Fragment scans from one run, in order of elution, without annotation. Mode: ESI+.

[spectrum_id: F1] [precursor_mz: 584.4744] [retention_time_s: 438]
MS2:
567.4525 / 999
581.2969 / 839
177.1128 / 831
133.0873 / 780
337.1029 / 744
371.2335 / 613
577.3398 / 576
179.1233 / 511
327.0678 / 474
327.1419 / 474
396.2756 / 467
181.1202 / 459
177.0891 / 452
266.0896 / 452
109.0658 / 438
233.0961 / 438
551.3970 / 438
568.4166 / 438
$$$$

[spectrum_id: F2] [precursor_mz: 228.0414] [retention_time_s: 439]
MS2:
228.0452 / 999
150.0604 / 112
209.1394 / 92
211.0903 / 76
169.0972 / 71
211.0521 / 57
$$$$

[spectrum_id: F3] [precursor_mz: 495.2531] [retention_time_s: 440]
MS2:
495.2571 / 999
479.3960 / 288
441.2092 / 154
480.3795 / 135
177.1166 / 127
167.1483 / 106
439.2010 / 103
167.0378 / 96
493.2763 / 91
113.1370 / 87
163.0422 / 86
107.0884 / 84
107.0768 / 80
329.0629 / 80
492.3544 / 80
127.0577 / 79
441.3820 / 78
101.0609 / 77
$$$$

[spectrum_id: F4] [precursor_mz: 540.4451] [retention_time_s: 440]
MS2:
540.4371 / 999
523.4198 / 676
109.1014 / 284
133.0846 / 271
524.4431 / 243
328.2178 / 205
507.3863 / 205
181.1019 / 195
327.1912 / 192
327.2357 / 177
330.2611 / 172
525.4141 / 172
111.1217 / 164
123.0442 / 164
287.1529 / 164
257.0799 / 143
95.0885 / 141
317.2792 / 138
$$$$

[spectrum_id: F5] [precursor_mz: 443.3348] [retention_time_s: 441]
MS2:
443.3304 / 999
427.3088 / 270
441.3641 / 178
425.3384 / 176
187.1516 / 158
425.3747 / 158
441.2945 / 155
247.2139 / 140
233.0614 / 139
381.3311 / 130
324.2769 / 124
181.0681 / 122
350.3151 / 122
380.3459 / 122
120.0918 / 115
341.2449 / 113
99.1154 / 112
179.0616 / 110
$$$$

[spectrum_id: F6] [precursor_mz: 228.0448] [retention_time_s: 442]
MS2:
228.0416 / 999
168.1431 / 79
125.0938 / 75
211.0946 / 58
153.0872 / 39
226.1738 / 18
$$$$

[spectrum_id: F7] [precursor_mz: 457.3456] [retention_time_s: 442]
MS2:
457.3497 / 999
421.3625 / 76
439.3154 / 62
271.1500 / 57
295.2462 / 49
255.1827 / 44
115.0656 / 39
237.1457 / 38
455.3322 / 36
257.2244 / 32
277.2396 / 32
283.1643 / 31
233.0948 / 31
438.3625 / 31
285.2135 / 30
417.3428 / 30
229.1398 / 28
169.0412 / 26
$$$$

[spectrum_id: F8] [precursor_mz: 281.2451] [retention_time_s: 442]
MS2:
263.2364 / 999
281.2425 / 986
245.2278 / 485
183.0984 / 434
107.0833 / 282
101.1005 / 245
157.1176 / 236
159.1161 / 232
151.1059 / 215
183.1332 / 207
95.0839 / 202
154.1232 / 202
121.0998 / 198
167.1283 / 198
193.1658 / 198
265.2178 / 198
279.2346 / 198
247.2254 / 194
$$$$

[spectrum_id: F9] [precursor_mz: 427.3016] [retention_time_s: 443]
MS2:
427.3009 / 999
425.2558 / 186
121.0969 / 158
163.0998 / 144
245.2243 / 142
425.3417 / 140
123.1165 / 133
153.1143 / 129
159.1051 / 125
183.1003 / 121
203.1431 / 117
161.0902 / 115
373.2944 / 115
93.0531 / 113
126.1322 / 111
149.1296 / 111
311.2685 / 107
181.1595 / 103
$$$$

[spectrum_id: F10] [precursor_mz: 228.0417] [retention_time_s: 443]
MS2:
228.0450 / 999
149.0696 / 102
149.1168 / 100
192.1483 / 75
105.0337 / 67
209.1594 / 49
211.0646 / 47
$$$$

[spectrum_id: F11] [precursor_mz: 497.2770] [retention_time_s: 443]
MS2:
497.2774 / 999
495.2487 / 659
295.2167 / 469
315.1742 / 469
393.1849 / 460
193.1245 / 420
461.3548 / 385
365.1923 / 350
189.1022 / 345
183.1669 / 330
494.5737 / 320
159.1128 / 295
443.3554 / 290
354.2414 / 280
171.9852 / 275
314.1818 / 275
405.3459 / 275
291.1633 / 270
$$$$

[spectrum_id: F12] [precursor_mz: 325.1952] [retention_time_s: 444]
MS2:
325.1950 / 999
267.2302 / 72
244.9328 / 70
295.1149 / 70
307.2881 / 59
215.0380 / 57
299.8690 / 56
157.1287 / 49
209.1922 / 43
187.1398 / 40
$$$$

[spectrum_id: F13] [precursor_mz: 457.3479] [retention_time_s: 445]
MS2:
457.3480 / 999
271.1626 / 217
151.1127 / 215
441.3451 / 208
205.2041 / 181
455.3872 / 159
199.1455 / 157
283.2060 / 154
438.3591 / 145
135.1142 / 133
405.2689 / 133
189.1496 / 130
290.1752 / 130
212.1612 / 128
351.1921 / 128
179.1372 / 125
109.0929 / 123
439.3403 / 123
$$$$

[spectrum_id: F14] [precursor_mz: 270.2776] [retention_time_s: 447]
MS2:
270.2776 / 999
135.1176 / 80
95.0855 / 70
158.1468 / 60
175.0686 / 51
234.2407 / 50
100.0735 / 44
157.1009 / 27
$$$$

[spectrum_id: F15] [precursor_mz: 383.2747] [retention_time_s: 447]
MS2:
383.2743 / 999
367.3575 / 443
381.2515 / 409
97.0978 / 340
381.3586 / 336
381.2787 / 319
163.0803 / 267
169.0786 / 267
203.1852 / 202
189.1688 / 198
159.1178 / 194
213.1524 / 168
173.1354 / 142
261.1777 / 138
283.2131 / 103
$$$$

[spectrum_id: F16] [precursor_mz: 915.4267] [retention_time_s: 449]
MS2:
601.3045 / 999
602.3161 / 365
259.0333 / 119
315.0974 / 100
499.2357 / 63
545.2496 / 54
603.3225 / 52
179.0684 / 49
443.1823 / 46
527.2405 / 39
471.1807 / 24
259.0070 / 24
316.0977 / 24
527.1964 / 23
545.1718 / 20
501.2253 / 19
913.6241 / 17
601.1340 / 16
$$$$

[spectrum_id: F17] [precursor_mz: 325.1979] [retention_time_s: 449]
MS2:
325.1964 / 999
213.1839 / 129
291.2666 / 113
237.1830 / 110
135.1184 / 94
233.0432 / 88
181.1628 / 83
236.1415 / 79
109.0976 / 69
307.2531 / 69
308.2955 / 58
323.2191 / 29
$$$$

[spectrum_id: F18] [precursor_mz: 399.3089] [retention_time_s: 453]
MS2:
399.3035 / 999
397.3019 / 529
143.0638 / 327
397.2371 / 298
97.0639 / 272
95.0893 / 264
177.1362 / 261
397.3608 / 250
123.1231 / 220
173.1299 / 220
223.9935 / 217
165.1313 / 195
273.2045 / 195
141.0866 / 187
109.1033 / 184
203.1726 / 180
363.2092 / 180
93.0784 / 176
$$$$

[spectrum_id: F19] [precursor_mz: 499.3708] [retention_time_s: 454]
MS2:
497.3273 / 999
497.3702 / 798
497.3072 / 751
152.0609 / 674
381.2856 / 596
398.2147 / 511
303.9835 / 495
479.3691 / 472
133.0722 / 465
225.1812 / 465
196.1824 / 457
246.1554 / 457
482.4263 / 457
401.3134 / 449
315.1799 / 434
85.1055 / 426
425.3353 / 426
446.2943 / 418
$$$$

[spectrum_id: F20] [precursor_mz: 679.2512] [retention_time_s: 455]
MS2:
365.1320 / 999
337.1020 / 825
366.1489 / 240
337.0594 / 113
338.1056 / 112
676.4841 / 84
114.0924 / 78
227.1234 / 75
367.1307 / 74
675.2610 / 74
677.4795 / 74
441.3438 / 73
400.2623 / 66
277.2151 / 64
468.1864 / 62
366.0999 / 58
431.3085 / 58
137.1307 / 57
$$$$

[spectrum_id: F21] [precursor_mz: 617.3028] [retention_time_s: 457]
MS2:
617.3066 / 999
315.0945 / 215
269.1256 / 130
389.1701 / 105
600.4325 / 100
389.1411 / 93
333.1000 / 89
390.1772 / 87
614.4292 / 67
357.2574 / 65
614.4988 / 65
615.4160 / 58
270.0890 / 57
599.4356 / 56
180.9898 / 55
351.1400 / 54
599.3564 / 54
351.1968 / 53
$$$$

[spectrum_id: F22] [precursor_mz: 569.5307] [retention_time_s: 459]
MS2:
569.5317 / 999
567.4406 / 45
567.4148 / 42
567.3474 / 33
512.4389 / 32
239.2336 / 31
155.1046 / 29
555.4126 / 29
566.3242 / 26
549.2823 / 26
553.3553 / 26
116.1026 / 25
395.3408 / 24
425.1823 / 24
368.2809 / 23
85.1008 / 22
118.0731 / 21
553.4484 / 21
$$$$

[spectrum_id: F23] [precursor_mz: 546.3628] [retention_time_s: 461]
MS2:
223.0601 / 999
455.2585 / 975
381.1923 / 665
177.0566 / 531
269.0687 / 510
251.0576 / 500
337.0876 / 496
325.1241 / 450
279.1309 / 348
213.0596 / 338
179.0628 / 292
224.0491 / 289
193.0034 / 278
210.0863 / 260
313.2270 / 253
543.3997 / 250
311.1420 / 239
179.0392 / 236
$$$$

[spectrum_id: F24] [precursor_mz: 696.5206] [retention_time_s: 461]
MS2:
309.2648 / 999
696.5157 / 379
310.2665 / 279
291.1567 / 187
635.4870 / 187
694.4418 / 178
694.3189 / 175
185.1129 / 166
463.2121 / 166
273.2337 / 164
403.1385 / 158
295.2049 / 149
409.3218 / 149
341.2978 / 144
348.1625 / 144
354.1336 / 132
551.2378 / 132
209.1215 / 126
$$$$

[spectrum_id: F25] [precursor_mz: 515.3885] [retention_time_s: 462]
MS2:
515.3951 / 999
513.3683 / 283
211.1136 / 267
265.1500 / 230
133.0785 / 209
229.2221 / 206
176.0897 / 199
226.1077 / 196
481.3784 / 196
207.2092 / 186
159.1106 / 182
143.0935 / 175
250.1502 / 175
482.3452 / 172
245.1415 / 169
169.0185 / 165
231.0637 / 165
293.2295 / 165
$$$$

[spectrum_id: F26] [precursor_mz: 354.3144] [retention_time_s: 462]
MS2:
331.3002 / 999
354.3149 / 828
332.2993 / 233
313.2873 / 199
131.0913 / 111
349.3097 / 82
315.2781 / 73
95.0072 / 63
129.0747 / 57
337.3112 / 53
101.0409 / 52
143.1137 / 49
252.2799 / 49
313.2369 / 47
203.1875 / 45
208.2068 / 44
222.0457 / 44
165.1682 / 43
$$$$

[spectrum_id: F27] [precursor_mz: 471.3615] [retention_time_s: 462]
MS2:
471.3569 / 999
161.1286 / 113
417.3129 / 82
433.2673 / 81
454.3343 / 77
171.0932 / 72
211.2059 / 72
173.1240 / 63
143.1067 / 61
309.2883 / 58
183.1338 / 57
217.1962 / 57
219.0938 / 55
249.1487 / 55
453.3278 / 55
97.0662 / 54
454.3025 / 53
177.1722 / 52
$$$$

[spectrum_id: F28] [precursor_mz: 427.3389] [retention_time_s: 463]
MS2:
427.3357 / 999
331.2745 / 58
383.3563 / 58
425.3683 / 54
129.0961 / 53
283.2631 / 49
179.0700 / 48
425.3033 / 47
110.0701 / 46
334.3456 / 45
393.3122 / 44
215.1851 / 43
267.1623 / 42
326.2596 / 42
271.2067 / 40
135.1196 / 39
410.3366 / 39
422.2283 / 39
$$$$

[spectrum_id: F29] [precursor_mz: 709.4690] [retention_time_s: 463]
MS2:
709.4661 / 999
365.1328 / 581
366.1377 / 303
323.0875 / 194
707.4872 / 161
401.2678 / 135
231.1808 / 132
401.2862 / 127
401.3229 / 102
357.2490 / 100
288.1733 / 96
419.2112 / 96
689.4296 / 91
150.0659 / 88
340.0418 / 86
229.0398 / 85
313.2268 / 83
403.2309 / 82
$$$$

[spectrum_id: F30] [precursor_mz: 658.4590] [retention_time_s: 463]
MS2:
658.4579 / 999
507.3811 / 312
185.1957 / 298
375.1951 / 293
245.1264 / 284
656.5231 / 280
643.4594 / 275
644.4661 / 257
141.1613 / 252
359.1741 / 248
435.1950 / 248
534.4228 / 238
656.4250 / 234
244.1066 / 229
645.4514 / 229
297.2291 / 225
271.2283 / 220
643.2856 / 220
$$$$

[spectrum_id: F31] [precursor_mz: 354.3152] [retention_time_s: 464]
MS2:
331.3026 / 999
354.3187 / 585
332.2907 / 315
193.1867 / 144
149.1083 / 142
313.2919 / 136
127.1434 / 132
147.0799 / 132
131.0817 / 124
228.1103 / 105
117.0548 / 103
222.0274 / 89
321.3071 / 87
265.2305 / 62
311.8152 / 54
337.3079 / 41
333.2633 / 37
$$$$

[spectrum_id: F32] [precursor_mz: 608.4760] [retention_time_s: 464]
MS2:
309.2755 / 999
608.4771 / 991
591.4485 / 414
310.2787 / 305
605.3174 / 246
606.4081 / 238
606.3685 / 231
227.0744 / 168
97.0603 / 155
327.2281 / 153
126.1378 / 144
151.1010 / 144
413.3571 / 142
117.0936 / 140
186.1161 / 138
591.3519 / 138
275.2722 / 136
309.1986 / 131
$$$$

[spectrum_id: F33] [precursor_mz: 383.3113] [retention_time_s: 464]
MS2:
383.3133 / 999
227.0130 / 132
241.1996 / 127
381.2843 / 118
203.1771 / 109
367.3879 / 109
111.1205 / 105
233.2097 / 105
359.1959 / 105
193.1634 / 98
127.0794 / 95
199.1293 / 89
109.1015 / 88
217.0351 / 86
297.1263 / 86
137.1380 / 79
201.1631 / 75
185.0433 / 73
$$$$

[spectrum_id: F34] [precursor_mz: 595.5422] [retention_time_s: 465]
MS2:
595.5446 / 999
343.2606 / 83
578.5296 / 70
593.3667 / 65
216.9852 / 63
593.5037 / 53
313.2922 / 43
579.5217 / 42
577.4107 / 41
577.4644 / 39
464.1885 / 38
579.3134 / 35
283.1202 / 34
95.0880 / 34
188.9901 / 31
313.2630 / 31
111.1221 / 31
248.2609 / 31
$$$$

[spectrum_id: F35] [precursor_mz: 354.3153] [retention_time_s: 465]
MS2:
331.3029 / 999
354.3151 / 565
117.0751 / 314
331.2631 / 278
314.2669 / 192
149.1451 / 160
203.1772 / 158
131.0888 / 149
114.0831 / 141
101.0609 / 134
245.2283 / 134
338.3452 / 127
99.0652 / 125
137.0899 / 122
113.0120 / 120
321.2688 / 120
121.0996 / 117
83.0523 / 113
$$$$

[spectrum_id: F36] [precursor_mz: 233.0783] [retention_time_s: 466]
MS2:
233.0797 / 999
207.0206 / 74
$$$$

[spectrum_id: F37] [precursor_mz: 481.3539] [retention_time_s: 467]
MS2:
481.3484 / 999
479.3427 / 54
478.3526 / 39
465.3845 / 35
479.2762 / 34
203.1752 / 33
107.0918 / 32
281.1823 / 31
139.1522 / 30
310.2809 / 29
184.1024 / 28
367.1843 / 28
466.3654 / 28
178.1131 / 27
140.1103 / 26
187.0350 / 26
464.2527 / 26
229.0797 / 25
$$$$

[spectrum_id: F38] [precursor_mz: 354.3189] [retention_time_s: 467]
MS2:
331.3085 / 999
332.3014 / 438
331.2669 / 381
313.2960 / 300
111.1180 / 247
349.3257 / 237
317.1311 / 233
350.3237 / 226
97.0478 / 208
245.2132 / 169
314.3112 / 162
271.0905 / 148
173.1265 / 141
350.2155 / 141
95.0143 / 134
150.9404 / 134
151.0720 / 120
330.6533 / 116
$$$$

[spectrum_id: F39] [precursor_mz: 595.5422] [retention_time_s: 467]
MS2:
595.5508 / 999
592.4188 / 236
165.1083 / 169
367.1001 / 165
289.1736 / 156
481.3452 / 154
163.0697 / 150
149.1194 / 147
413.3700 / 147
449.1930 / 145
310.2713 / 139
83.0796 / 137
593.4000 / 137
203.1265 / 132
422.3712 / 130
185.1859 / 126
363.1761 / 126
483.2183 / 126
$$$$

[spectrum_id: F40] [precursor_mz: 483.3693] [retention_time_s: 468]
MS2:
481.3430 / 999
133.0865 / 190
467.3685 / 157
123.0782 / 146
189.1103 / 145
125.1013 / 139
113.1366 / 138
97.1003 / 136
239.2411 / 136
227.2229 / 120
292.2127 / 105
397.3047 / 98
466.3719 / 92
200.1528 / 87
315.2203 / 87
189.0956 / 85
199.0714 / 85
450.2492 / 85
$$$$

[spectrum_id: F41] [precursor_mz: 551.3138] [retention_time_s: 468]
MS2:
477.2261 / 999
321.1180 / 871
548.4068 / 850
483.3478 / 786
245.1655 / 776
383.1905 / 744
517.3458 / 723
221.0092 / 701
427.3451 / 648
206.9969 / 627
495.2735 / 563
180.9914 / 521
193.0158 / 521
302.2126 / 521
453.1540 / 521
548.4584 / 521
183.0973 / 500
177.1179 / 489
$$$$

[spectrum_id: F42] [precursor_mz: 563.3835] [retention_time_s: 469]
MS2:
207.1344 / 999
563.3778 / 689
266.1457 / 599
267.1404 / 559
283.2550 / 534
298.1209 / 489
265.1450 / 428
251.1226 / 391
249.1322 / 367
227.1280 / 326
409.2417 / 318
561.3250 / 281
135.1129 / 277
207.0937 / 273
561.3878 / 273
298.1475 / 269
285.1066 / 257
189.1125 / 253
$$$$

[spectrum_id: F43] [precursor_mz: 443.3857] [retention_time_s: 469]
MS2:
443.3830 / 999
217.1693 / 586
409.3463 / 552
427.3487 / 500
259.1602 / 495
147.1178 / 432
423.3327 / 418
245.1562 / 413
173.0978 / 408
201.0718 / 384
423.2990 / 380
161.1400 / 365
165.1286 / 351
189.1763 / 351
80.0037 / 341
123.1160 / 341
426.3710 / 341
183.1191 / 327
$$$$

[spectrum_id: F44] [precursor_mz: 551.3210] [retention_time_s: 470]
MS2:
551.3177 / 999
495.2733 / 101
477.2367 / 76
451.2696 / 74
449.2510 / 73
549.3037 / 73
535.4103 / 56
133.0945 / 54
296.2049 / 54
296.3359 / 51
253.0557 / 47
495.1870 / 43
376.1718 / 42
377.3121 / 42
407.2400 / 42
205.1657 / 41
235.0169 / 41
375.1724 / 41
$$$$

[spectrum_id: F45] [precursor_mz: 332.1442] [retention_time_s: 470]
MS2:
149.0570 / 999
150.0645 / 259
304.0396 / 134
151.0937 / 113
315.1101 / 110
85.0794 / 105
153.9087 / 31
$$$$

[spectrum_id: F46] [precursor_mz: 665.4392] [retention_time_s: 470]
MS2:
665.4351 / 999
663.4657 / 579
357.2564 / 361
365.1393 / 274
325.1689 / 262
437.1945 / 242
105.0727 / 213
95.0888 / 210
358.2534 / 172
371.1677 / 172
141.1636 / 166
279.0209 / 166
547.3917 / 163
93.0659 / 160
663.2775 / 157
259.0208 / 154
275.1774 / 149
463.2466 / 146
$$$$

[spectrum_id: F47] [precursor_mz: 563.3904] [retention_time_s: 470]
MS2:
207.1315 / 999
267.1656 / 438
265.2569 / 283
249.1467 / 223
251.1371 / 214
251.1074 / 207
207.0958 / 174
151.1167 / 158
298.1315 / 140
124.0545 / 128
396.2285 / 117
221.1880 / 110
546.4473 / 110
299.1478 / 108
558.3423 / 105
95.0906 / 103
165.0902 / 101
208.0839 / 101
$$$$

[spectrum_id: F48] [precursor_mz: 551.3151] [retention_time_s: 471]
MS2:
551.3122 / 999
549.2999 / 242
298.3172 / 192
548.3290 / 169
293.1980 / 166
323.0948 / 160
549.3712 / 157
278.1445 / 146
97.0403 / 139
225.1431 / 137
261.2226 / 135
279.2234 / 135
299.3555 / 128
203.0833 / 125
477.2248 / 123
209.0729 / 119
496.2617 / 116
236.0995 / 112
$$$$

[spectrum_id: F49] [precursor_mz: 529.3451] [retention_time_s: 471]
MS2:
269.0663 / 999
251.0529 / 705
325.1276 / 548
381.1956 / 390
327.2063 / 248
509.3956 / 248
451.3659 / 240
251.1120 / 227
527.3560 / 214
152.0781 / 208
105.0694 / 200
526.4161 / 200
453.2348 / 192
382.2081 / 187
326.1328 / 182
339.2803 / 182
252.0497 / 176
195.0437 / 168
$$$$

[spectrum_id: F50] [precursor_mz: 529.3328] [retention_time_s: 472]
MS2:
251.0565 / 999
325.1256 / 890
269.0656 / 785
381.1807 / 354
245.1297 / 211
326.1053 / 162
382.1870 / 156
326.1425 / 155
353.1996 / 154
195.0611 / 148
329.1581 / 140
529.3281 / 129
283.1357 / 112
456.2671 / 106
455.2600 / 105
509.3825 / 99
197.0818 / 96
325.0497 / 93
$$$$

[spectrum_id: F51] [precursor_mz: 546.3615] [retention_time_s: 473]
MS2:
251.0564 / 999
381.1909 / 894
269.0665 / 807
455.2499 / 740
251.0320 / 737
325.1249 / 705
382.1885 / 468
223.0611 / 374
227.1351 / 349
543.3340 / 321
337.1005 / 300
241.1947 / 286
353.1815 / 217
105.0376 / 206
151.0495 / 192
262.0802 / 189
263.1286 / 185
383.1799 / 182
$$$$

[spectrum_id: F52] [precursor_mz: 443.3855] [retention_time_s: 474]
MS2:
443.3795 / 999
95.0906 / 633
119.0868 / 521
333.0810 / 496
407.3582 / 478
423.3380 / 459
109.0850 / 453
151.0804 / 447
215.1664 / 434
327.2241 / 434
149.1250 / 422
315.1030 / 409
182.1222 / 403
107.0864 / 391
425.3068 / 391
409.3397 / 385
341.2769 / 378
109.1024 / 360
$$$$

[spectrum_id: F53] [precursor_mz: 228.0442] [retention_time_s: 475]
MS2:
228.0464 / 999
211.0951 / 108
114.0359 / 77
209.1502 / 68
151.1103 / 60
149.0573 / 57
$$$$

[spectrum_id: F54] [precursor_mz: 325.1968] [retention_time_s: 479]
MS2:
325.1987 / 999
139.1551 / 217
97.0583 / 156
193.1897 / 95
269.1149 / 85
323.3346 / 66
291.2568 / 64
266.2577 / 32
$$$$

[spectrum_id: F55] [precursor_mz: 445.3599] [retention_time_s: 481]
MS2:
445.3613 / 999
443.3304 / 810
287.2032 / 329
409.3028 / 250
332.2773 / 237
397.3336 / 229
81.0285 / 224
202.1027 / 204
98.0687 / 194
429.2765 / 181
431.3525 / 173
151.1470 / 153
203.1749 / 145
234.1715 / 145
389.1755 / 145
395.3086 / 145
278.2103 / 138
99.1177 / 130
$$$$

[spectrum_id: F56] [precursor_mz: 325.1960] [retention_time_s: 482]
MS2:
325.1957 / 999
154.1144 / 84
323.2597 / 78
282.2767 / 68
284.2797 / 49
231.2127 / 45
307.1406 / 43
323.2900 / 43
111.1174 / 39
173.1510 / 28
$$$$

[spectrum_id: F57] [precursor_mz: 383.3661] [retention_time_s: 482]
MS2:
383.3660 / 999
109.1040 / 310
179.1927 / 237
381.3643 / 211
95.0824 / 209
257.2168 / 194
381.1347 / 162
163.1308 / 153
176.1519 / 153
325.2379 / 145
125.1362 / 142
187.1270 / 139
367.2774 / 136
367.3136 / 136
147.1152 / 127
363.3052 / 125
215.1682 / 122
189.1565 / 119
$$$$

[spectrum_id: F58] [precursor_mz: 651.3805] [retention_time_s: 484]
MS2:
278.9872 / 999
577.3181 / 743
337.1036 / 728
337.0726 / 578
207.0045 / 551
409.1199 / 425
649.4197 / 401
338.1131 / 330
204.9786 / 315
522.2555 / 315
578.2949 / 291
253.0005 / 271
327.2135 / 268
233.9580 / 263
393.0771 / 260
309.1141 / 256
648.4518 / 252
183.1452 / 248
$$$$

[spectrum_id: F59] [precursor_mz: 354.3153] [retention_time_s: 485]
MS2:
354.3182 / 999
331.2979 / 903
313.2919 / 431
332.3085 / 199
87.0409 / 166
97.1182 / 153
131.0916 / 135
352.1845 / 125
77.0075 / 122
99.0543 / 116
263.0788 / 111
335.2629 / 111
113.0709 / 105
300.2007 / 96
295.2689 / 94
302.2374 / 94
211.1652 / 92
138.1282 / 90
$$$$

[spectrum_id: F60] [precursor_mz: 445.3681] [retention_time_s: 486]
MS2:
443.3127 / 999
425.3658 / 324
428.3631 / 282
422.2556 / 275
427.2767 / 272
443.2067 / 233
133.0971 / 229
171.1147 / 223
287.1513 / 223
361.3250 / 216
427.3504 / 206
229.2068 / 197
173.1310 / 190
241.1888 / 187
97.1052 / 174
182.0955 / 170
399.3813 / 167
169.0929 / 164
$$$$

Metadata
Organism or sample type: Homo sapiens
Mass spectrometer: maXis
Method: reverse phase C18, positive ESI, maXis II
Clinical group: deceased
Treatment: decomposition of donor body outdoors
Extract: 80% methanol
Material: skin swab
Dataset: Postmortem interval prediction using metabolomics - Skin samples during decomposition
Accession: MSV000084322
